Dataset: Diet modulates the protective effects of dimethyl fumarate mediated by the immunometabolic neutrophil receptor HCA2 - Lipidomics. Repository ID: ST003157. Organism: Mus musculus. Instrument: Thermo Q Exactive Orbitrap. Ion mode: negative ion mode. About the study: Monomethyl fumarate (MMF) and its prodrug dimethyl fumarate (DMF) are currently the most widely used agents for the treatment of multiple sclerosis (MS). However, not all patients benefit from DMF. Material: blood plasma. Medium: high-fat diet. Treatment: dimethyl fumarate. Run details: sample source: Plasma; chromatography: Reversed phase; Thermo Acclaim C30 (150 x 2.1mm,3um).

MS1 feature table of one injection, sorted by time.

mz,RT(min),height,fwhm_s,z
1003.608,15.52,2.2e5,18,1
890.630,15.52,1.7e5,14,1
1071.595,15.52,1.5e5,18,1
1075.658,15.52,8.7e4,33,1
934.617,15.52,7.1e4,10,-
880.690,15.52,7.0e4,11,-
1279.618,15.52,7.0e4,32,1
962.650,15.52,6.8e4,15,-
1876.322,15.52,6.4e4,10,-
1738.344,15.52,6.1e4,10,1
852.650,15.52,5.6e4,13,-
1002.606,15.52,4.4e4,19,-
1070.595,15.52,4.4e4,10,-
1221.586,15.52,3.3e4,19,-
429.152,15.52,3.3e4,36,-
1129.628,15.57,5.4e5,18,1
1197.615,15.57,4.0e5,18,1
1265.602,15.57,2.9e5,18,1
1333.589,15.57,2.1e5,18,1
1161.738,15.57,2.0e5,18,1
1401.577,15.57,1.5e5,18,1
1139.583,15.57,1.3e5,18,-
1207.570,15.57,1.2e5,15,1
814.600,15.57,9.0e4,13,1
908.678,15.57,8.2e4,18,-
1275.557,15.57,7.4e4,15,1
1146.614,15.57,7.4e4,14,-
1211.633,15.57,7.1e4,28,1
1670.358,15.57,6.4e4,10,1
1347.607,15.57,6.3e4,23,1
1017.625,15.57,6.1e4,15,-
1187.587,15.57,6.0e4,23,-
1010.641,15.57,5.6e4,17,1
1605.537,15.57,4.9e4,16,-
1411.534,15.57,4.6e4,13,-
1183.722,15.57,4.4e4,14,-
1282.589,15.57,4.0e4,12,-
1479.512,15.57,3.6e4,12,-
2011.289,15.57,3.4e4,8,-
1055.622,15.57,3.3e4,17,-
1143.645,15.61,8.3e4,33,-
874.665,15.61,7.4e4,10,1
1415.595,15.61,6.8e4,17,1
1141.591,15.61,6.1e4,10,-
1255.573,15.61,5.6e4,20,-
1214.602,15.61,5.4e4,15,-
1323.561,15.61,5.1e4,13,-
1483.583,15.61,4.6e4,19,-
1189.590,15.61,4.3e4,33,-
944.677,15.61,4.3e4,12,-
1325.562,15.61,4.2e4,17,-
1187.754,15.63,1.1e5,21,1
1469.567,15.63,1.0e5,24,1
1537.553,15.63,7.3e4,24,1
512.801,15.63,4.4e4,63,-
1191.596,15.63,4.4e4,12,-
1391.547,15.63,3.9e4,12,-
673.379,15.65,2.0e5,10,1
663.350,15.65,1.5e5,10,1
1267.611,15.65,8.1e4,19,-
687.395,15.65,5.2e4,8,-
680.859,15.65,5.2e4,78,-
527.769,15.65,4.8e4,8,-
1344.546,15.65,4.4e4,16,-
653.321,15.65,3.9e4,6,-
1632.898,15.65,3.4e4,9,1
554.838,15.65,3.2e4,33,-
1496.923,15.68,6.6e5,11,1
792.593,15.68,1.5e5,11,1
1564.908,15.68,9.1e4,11,1
1383.874,15.68,7.7e4,12,1
530.867,15.68,5.2e4,78,-
540.822,15.68,4.7e4,78,-
1144.648,15.68,4.7e4,26,-
833.614,15.68,4.4e4,22,-
640.592,15.68,4.0e4,12,-
864.615,15.71,2.3e5,12,1
842.631,15.71,4.8e4,13,-
932.603,15.71,4.7e4,10,-
612.870,15.71,4.0e4,33,-
860.582,15.71,3.5e4,7,-
874.867,15.71,3.2e4,15,-
676.799,15.71,3.2e4,20,-
874.598,15.74,2.9e5,18,1
700.605,15.74,2.7e5,14,-
727.624,15.74,2.1e5,12,1
637.592,15.74,1.6e5,12,-
942.586,15.74,1.6e5,17,1
1010.574,15.74,9.8e4,18,1
1078.562,15.74,9.4e4,10,1
654.583,15.74,8.0e4,8,1
1146.549,15.74,6.1e4,12,1
754.660,15.74,5.4e4,12,1
703.609,15.74,4.6e4,16,-
1090.623,15.74,4.5e4,13,1
1214.538,15.74,4.5e4,13,-
718.578,15.74,4.0e4,10,-
778.621,15.74,3.6e4,12,-
952.541,15.74,3.3e4,15,-
833.679,15.78,7.0e5,15,1
